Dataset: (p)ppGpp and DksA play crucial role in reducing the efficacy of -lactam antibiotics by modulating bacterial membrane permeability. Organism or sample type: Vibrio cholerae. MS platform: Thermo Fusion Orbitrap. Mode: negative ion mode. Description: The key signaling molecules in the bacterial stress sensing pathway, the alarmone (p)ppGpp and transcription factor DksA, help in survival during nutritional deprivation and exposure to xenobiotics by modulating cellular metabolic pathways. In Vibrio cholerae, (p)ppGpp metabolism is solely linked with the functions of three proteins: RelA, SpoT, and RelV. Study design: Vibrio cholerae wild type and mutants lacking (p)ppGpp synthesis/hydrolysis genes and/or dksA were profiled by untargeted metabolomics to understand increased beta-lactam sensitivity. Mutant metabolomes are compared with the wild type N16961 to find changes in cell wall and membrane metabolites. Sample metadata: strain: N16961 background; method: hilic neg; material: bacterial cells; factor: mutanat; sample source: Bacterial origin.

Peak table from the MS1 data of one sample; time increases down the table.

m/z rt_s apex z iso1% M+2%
159.0298 185 1.5e5 - - -
414.9388 191 7.4e4 - - -
416.9360 191 5.6e4 1 12 -
647.0430 194 7.3e4 - - -
325.0322 194 5.6e4 - - -
303.0503 196 1.7e6 1 11 32
330.0693 196 1.6e5 1 14 -
341.0062 198 3.2e5 1 12 -
218.1034 198 2.0e5 1 10 -
162.8390 198 8.0e4 - - -
343.0034 205 1.2e5 - - -
117.0192 210 1.4e6 1 4 1
73.0293 210 1.3e5 - - -
609.0873 210 8.6e4 1 22 40
385.1003 210 7.6e4 1 15 -
351.0350 212 2.0e5 1 13 10
162.8390 212 8.1e4 - - -
365.0506 214 2.9e5 1 13 7
573.1103 214 2.5e5 1 22 8
268.0710 214 1.7e5 1 9 -
267.0737 216 1.3e7 1 11 1
535.1544 216 5.2e5 1 21 4
571.1311 216 2.9e5 1 19 30
135.0311 216 1.2e5 1 6 -
150.0420 231 1.4e6 1 5 -
186.0188 231 9.7e4 1 7 34
133.0154 231 8.5e4 1 5 -
300.1818 231 8.1e4 1 16 -
223.9748 231 5.9e4 1 10 34
266.0897 237 1.4e5 - - -
110.8988 240 1.8e5 - - -
118.9306 240 7.4e4 - - -
158.9889 240 6.3e4 - - -
137.0355 242 2.2e5 1 6 -
116.9284 242 1.1e5 - - -
128.9594 244 8.9e4 - - -
258.7643 244 6.5e4 - - -
92.9278 246 8.3e4 - - -
108.9018 247 2.7e5 - - -
127.0011 247 6.4e4 - - -
243.0624 249 1.9e5 1 10 -
332.6970 249 6.8e4 - - -
187.0378 251 1.0e5 1 6 37
242.0784 251 6.7e4 - - -
146.0457 253 1.7e5 1 6 -
151.0611 262 1.3e5 - - -
105.0192 262 1.1e5 - - -
145.0141 263 8.2e4 1 6 -
118.9306 263 5.7e4 - - -
283.0784 267 2.8e5 - - -
128.0352 269 5.9e5 1 6 -
349.1254 269 9.7e4 1 14 -
164.0716 272 1.2e6 1 10 1
200.0565 274 4.6e5 1 8 -
266.0883 274 6.3e4 1 12 -
220.0827 276 1.4e5 1 10 -
280.1040 276 9.4e4 1 11 -
256.0595 278 3.0e6 1 9 32
245.0433 281 2.6e6 1 7 1
130.0872 281 2.2e6 1 6 -
318.9759 281 8.8e4 - - -
528.1351 283 7.4e4 1 15 -
117.0192 290 5.0e5 1 5 -
283.0818 290 7.0e4 - - -
282.0846 292 6.6e6 1 11 1
601.1530 292 7.5e5 1 21 30
380.0615 292 1.9e5 1 13 8
356.0171 292 1.8e5 1 11 39
366.0459 292 1.5e5 1 12 7
565.1763 292 1.4e5 1 19 -
603.1326 292 6.4e4 1 22 -
318.0612 293 6.1e5 1 11 31
391.9938 293 8.6e4 1 13 72
160.8419 295 1.5e5 - - -
162.8390 297 1.4e5 - - -
244.0828 301 1.3e5 1 12 -
108.9018 302 2.0e5 - - -
185.0455 306 7.3e4 - - -
197.8079 308 1.3e5 - - -
199.8050 308 6.2e4 - - -
215.0674 308 5.7e4 - - -
128.9594 310 6.9e4 - - -
148.0436 313 5.8e5 1 5 5
237.0617 313 8.6e4 1 10 -
195.8108 315 1.1e5 - - -
117.0192 319 2.4e5 1 3 -
261.0552 319 1.4e5 1 11 5
181.0717 320 2.8e5 1 7 -
217.0484 322 6.3e5 1 6 34
115.0035 324 1.3e6 1 5 -
958.5186 324 2.6e5 2 115 -
71.0136 324 1.2e5 - - -
924.4868 324 1.0e5 2 103 -
295.0672 324 9.4e4 1 11 -
231.0147 324 7.2e4 - - -
188.9362 324 7.1e4 - - -
143.0348 326 9.9e4 - - -
116.0715 328 9.1e5 1 5 -
215.0329 329 3.0e6 1 7 33
161.0454 329 1.3e5 1 7 14
225.0616 329 6.3e4 1 8 -
180.0666 331 7.1e5 - - -
179.0561 331 6.3e5 1 7 1
142.9751 331 3.2e5 - - -
101.0242 331 1.8e5 1 4 -
89.0242 331 1.4e5 - - -
113.0243 331 1.1e5 1 6 -
239.0773 331 9.2e4 1 10 -
200.0565 331 6.7e4 - - -
279.0391 331 6.3e4 1 12 32
159.0774 333 1.2e5 - - -
127.0011 333 9.5e4 - - -
245.0433 335 1.0e6 1 6 1
114.0559 336 3.6e5 1 5 -
147.0298 336 1.7e5 - - -
96.9696 336 8.6e4 - - -
129.0192 336 5.8e4 - - -
197.8079 338 2.9e5 - - -
195.8108 338 2.1e5 - - -
217.0031 338 2.1e5 1 8 -
199.8050 338 1.5e5 - - -
188.0564 338 1.0e5 - - -
174.0407 342 2.8e5 1 6 -
257.0781 347 3.3e5 1 9 -
132.9463 351 7.7e4 - - -
156.9907 352 1.4e6 - - -
174.0407 354 2.7e5 - - -
159.0774 354 1.5e5 - - -
147.0297 354 1.2e5 - - -
588.2533 354 5.6e4 2 46 -
382.5505 356 1.3e5 2 35 -
219.9785 356 7.5e4 - - -
257.9345 356 5.6e4 - - -
369.0108 358 4.1e5 1 8 14
516.0643 358 1.7e5 1 18 13
554.0202 358 1.5e5 1 16 23
308.9922 358 1.3e5 - - -
259.1301 358 9.0e4 1 11 -
538.0462 358 8.0e4 1 18 -
133.0141 359 1.9e7 1 4 1
128.0351 359 4.4e6 1 5 -
115.0035 359 2.3e6 1 4 1
147.0490 359 2.1e6 1 13 1
102.0558 359 2.0e6 - - -
331.0551 359 1.7e6 1 11 7
338.5442 359 3.7e5 1 4 -
315.0812 359 3.0e5 1 10 -
678.0958 359 2.1e5 1 22 -
71.0137 359 2.0e5 - - -
353.0370 359 1.4e5 1 13 12
264.0726 359 1.4e5 - - -
184.0017 359 1.3e5 1 10 7
306.0767 359 1.2e5 - - -
146.0244 359 8.2e4 - - -
181.9859 359 7.5e4 - - -
339.0460 359 7.4e4 2 22 -
248.0777 359 6.7e4 1 11 -
606.0748 361 5.6e5 1 17 5
88.0402 361 5.5e5 1 3 -
168.9906 361 5.0e5 - - -
96.9694 361 4.9e5 - - -
132.0300 361 3.4e5 - - -
245.1145 361 2.3e5 1 15 -
132.8677 361 9.4e4 - - -
354.0000 361 6.4e4 - - -
281.9692 363 8.5e4 - - -
146.5165 363 6.3e4 - - -
146.0457 365 4.1e7 - - -
257.0069 365 1.4e5 - - -
133.0264 365 1.4e5 - - -
226.9964 365 1.3e5 - - -
103.0593 365 1.0e5 - - -
133.0320 365 9.7e4 - - -
244.0230 365 9.3e4 - - -
293.0992 365 8.8e4 - - -
213.0170 365 8.3e4 - - -
132.9946 365 7.9e4 - - -
132.0301 366 4.7e5 - - -
488.1624 366 4.2e5 1 20 -
247.0937 366 3.4e5 1 9 -
98.0246 366 3.1e5 1 5 -
118.0508 366 2.5e5 1 4 -
96.9599 366 1.6e5 - - -
316.0441 366 1.6e5 1 7 -
565.0479 366 1.5e5 1 17 -
402.6677 366 1.1e5 - - -
318.0597 366 9.1e4 - - -
205.0354 366 7.3e4 1 15 -
414.0213 366 6.3e4 - - -
173.0567 366 6.1e4 - - -
168.9906 368 7.6e5 1 3 1
233.0780 368 6.3e5 1 9 -
160.0614 368 1.1e5 - - -
511.1072 368 9.8e4 1 16 -
217.0830 368 6.6e4 - - -
171.0063 370 9.6e5 1 3 3
595.6637 370 9.3e5 2 50 -
275.0887 370 2.6e5 1 9 -
346.0560 370 1.2e5 1 12 -
341.0046 370 1.2e5 - - -
323.0287 370 1.2e5 1 10 -
614.6416 370 8.5e4 2 46 -
403.0761 370 8.1e4 - - -
229.0120 372 1.1e6 1 6 2
535.0846 372 1.4e5 1 11 -
399.0100 372 1.3e5 1 9 -
303.0124 372 9.5e4 - - -
74.0246 372 9.0e4 - - -
482.1023 372 6.3e4 - - -
318.5119 372 6.1e4 2 20 -
134.8945 372 5.7e4 - - -
300.0492 373 8.3e5 1 9 2
524.6264 373 2.5e5 2 36 -
138.9800 373 1.8e5 - - -
243.0988 373 7.5e4 - - -
290.0995 373 5.8e4 - - -
191.0197 375 9.7e5 1 7 1
145.0617 375 5.6e5 1 6 -
489.0418 375 1.4e5 1 12 -
111.0086 375 8.5e4 1 5 -
431.0362 375 7.3e4 1 9 -
560.0788 375 6.6e4 - - -
332.9552 375 6.5e4 - - -
154.9750 377 4.3e5 1 2 -
429.0206 377 1.7e5 1 11 -
324.9733 377 1.1e5 - - -
326.9889 377 1.0e5 - - -
557.0083 377 7.8e4 1 10 -
341.1091 379 6.1e5 1 12 -
289.0332 379 4.7e5 1 8 2
161.0454 379 3.1e5 1 6 -
401.1302 379 2.2e5 1 17 -
415.0050 379 1.8e5 1 11 -
104.0351 379 1.7e5 - - -
601.1390 379 1.6e5 1 19 -
377.0857 379 1.5e5 1 15 32
187.1088 379 1.5e5 - - -
131.0461 379 1.4e5 - - -
179.0561 379 8.4e4 - - -
387.0101 379 7.4e4 - - -
549.0630 379 6.3e4 1 13 -
221.0667 379 6.2e4 - - -
266.9677 379 6.2e4 - - -
387.1146 379 6.1e4 - - -
259.0226 381 7.4e6 1 7 2
356.9995 381 1.3e6 1 7 2
519.0523 381 6.2e5 1 14 4
439.0859 381 2.5e5 1 13 4
176.9359 381 2.2e5 - - -
394.9553 381 1.5e5 1 7 7
492.9324 381 9.5e4 - - -
454.9765 381 9.2e4 - - -
611.1450 381 9.0e4 1 24 -
305.0688 381 8.6e4 - - -
537.0630 381 5.9e4 - - -
214.0486 382 2.6e6 1 5 1
96.9695 382 2.3e6 - - -
194.9465 382 4.1e5 - - -
78.9588 382 4.1e5 - - -
312.0257 382 2.2e5 - - -
474.0784 382 1.9e5 1 13 -
199.0013 382 9.4e4 - - -
292.9236 382 6.9e4 - - -
349.9816 382 5.6e4 - - -
460.2051 386 2.7e5 1 20 -
289.1156 386 7.8e4 - - -
389.1680 388 1.0e5 1 18 -
232.9025 388 9.6e4 - - -
425.0808 388 6.4e4 1 17 -
338.9889 389 3.2e5 1 7 3
330.8796 389 7.9e4 - - -
170.9021 393 7.8e4 - - -
154.0621 395 1.6e5 1 7 -
98.9667 395 5.8e4 - - -
601.1392 400 8.9e4 1 17 -
563.1832 402 5.7e5 1 22 5
503.1621 402 4.9e5 1 20 4
539.1388 402 2.0e5 1 22 31
341.1091 402 8.1e4 1 12 -
549.1676 402 6.4e4 1 24 -
161.0454 402 6.0e4 - - -
661.1603 402 5.9e4 1 21 -
108.9018 407 6.1e4 - - -
116.9723 409 6.3e4 - - -
665.2150 414 4.1e5 1 25 7
189.0880 414 1.5e5 1 9 -
725.2362 414 1.1e5 1 30 -
155.0016 418 7.3e4 - - -
252.8926 423 6.8e4 - - -
156.9908 428 2.8e7 1 5 8
142.9751 428 3.1e6 1 3 7
352.9451 428 2.7e6 1 9 23
254.9680 428 1.8e6 1 7 14
450.9221 428 1.1e6 1 10 30
310.9345 428 8.8e5 1 7 21
408.9115 428 7.5e5 1 9 28
338.9294 428 5.6e5 1 6 22
506.8885 428 4.3e5 1 12 37
548.8991 428 3.7e5 1 13 35
294.9032 428 3.1e5 1 5 24
436.9065 428 2.9e5 - - -
392.8802 428 2.9e5 1 8 27
588.8345 428 2.4e5 1 12 37
240.9523 428 2.4e5 1 5 13
686.8115 428 2.3e5 1 14 48
132.9463 428 2.0e5 - - -
490.8573 428 1.9e5 1 8 36
394.8958 428 1.6e5 - - -
128.9594 428 1.4e5 - - -
296.9188 428 1.4e5 1 6 22
646.8763 428 1.4e5 - - -
492.8727 428 1.1e5 - - -
534.8835 428 1.1e5 - - -
784.7889 428 9.2e4 - - -
604.8658 428 8.8e4 - - -
158.9699 428 8.1e4 - - -
550.8786 428 7.7e4 - - -
672.7960 428 7.6e4 - - -
574.8187 428 7.2e4 1 12 42
452.9015 428 7.0e4 - - -
648.8556 428 6.8e4 - - -
438.9044 428 6.6e4 - - -
328.9007 428 6.5e4 - - -
378.8646 428 6.2e4 - - -
134.9433 428 6.1e4 - - -
336.9711 432 2.6e5 - - -
294.9605 432 1.7e5 - - -
392.9376 432 1.6e5 - - -
278.9293 432 1.2e5 - - -
434.9482 432 7.9e4 - - -
96.9695 432 7.6e4 - - -
490.9146 432 6.6e4 - - -
238.9941 434 3.2e5 1 6 -
278.9866 434 2.1e5 - - -
262.9553 434 1.1e5 - - -
112.9854 434 7.1e4 - - -
360.9897 435 1.8e5 1 12 -
166.9836 435 8.6e4 - - -
306.9815 435 8.4e4 - - -
141.0374 437 1.3e5 - - -
119.0168 437 6.5e4 - - -
179.0380 437 5.8e4 - - -
99.0062 439 4.7e5 1 3 -
116.9723 439 3.5e5 - - -
112.9855 439 2.1e5 - - -
124.0014 439 1.6e5 - - -
141.0377 441 2.5e5 - - -
248.9970 441 2.1e5 1 6 -
276.9919 441 1.8e5 - - -
642.9812 441 1.8e5 - - -
140.9969 441 1.6e5 - - -
280.9788 441 1.4e5 - - -
440.9981 441 1.3e5 - - -
396.9718 441 1.1e5 - - -
680.9579 441 8.5e4 1 38 -
586.9745 441 7.5e4 2 44 -
387.0263 443 1.7e7 1 11 2
469.0293 443 9.6e6 1 13 3
127.0011 443 6.8e6 1 3 1
291.0076 443 2.8e6 1 8 2
373.0106 443 2.5e6 1 10 2
455.0137 443 1.5e6 1 13 3
209.0044 443 1.2e6 1 6 -
427.0187 443 1.1e6 1 10 2
537.0168 443 1.1e6 1 14 3
492.9905 443 7.8e5 1 11 4
509.0218 443 7.7e5 1 13 4
619.0200 443 6.6e5 1 17 4
701.0232 443 4.0e5 1 21 -
560.9781 443 1.8e5 1 15 -
615.9954 443 1.8e5 - - -
140.5721 443 1.5e5 - - -
141.4634 443 1.5e5 - - -
844.9645 443 1.4e5 1 21 -
783.0265 443 1.3e5 - - -
668.9777 443 1.3e5 - - -
478.9749 443 1.3e5 1 16 -
709.9790 443 1.3e5 - - -
495.0063 443 1.3e5 - - -
780.0011 443 1.1e5 - - -
444.9848 443 1.1e5 - - -
523.0012 443 1.1e5 - - -
696.9894 443 1.1e5 - - -
778.9928 443 1.0e5 - - -
762.9615 443 9.4e4 1 30 28
690.9919 443 9.2e4 - - -
526.9880 443 8.4e4 - - -
750.9810 443 7.7e4 2 52 -
141.0001 443 7.5e4 - - -
649.9893 443 6.4e4 - - -
860.9957 443 6.4e4 - - -
127.9964 443 5.8e4 - - -
141.0342 443 5.7e4 - - -
141.0168 444 8.4e7 1 4 1
305.0232 444 2.3e7 1 9 2
223.0201 444 1.4e7 1 7 1
551.0324 444 6.2e6 1 15 3
633.0355 444 3.4e6 1 17 4
345.0157 444 2.1e6 1 10 2
715.0387 444 1.9e6 1 20 5
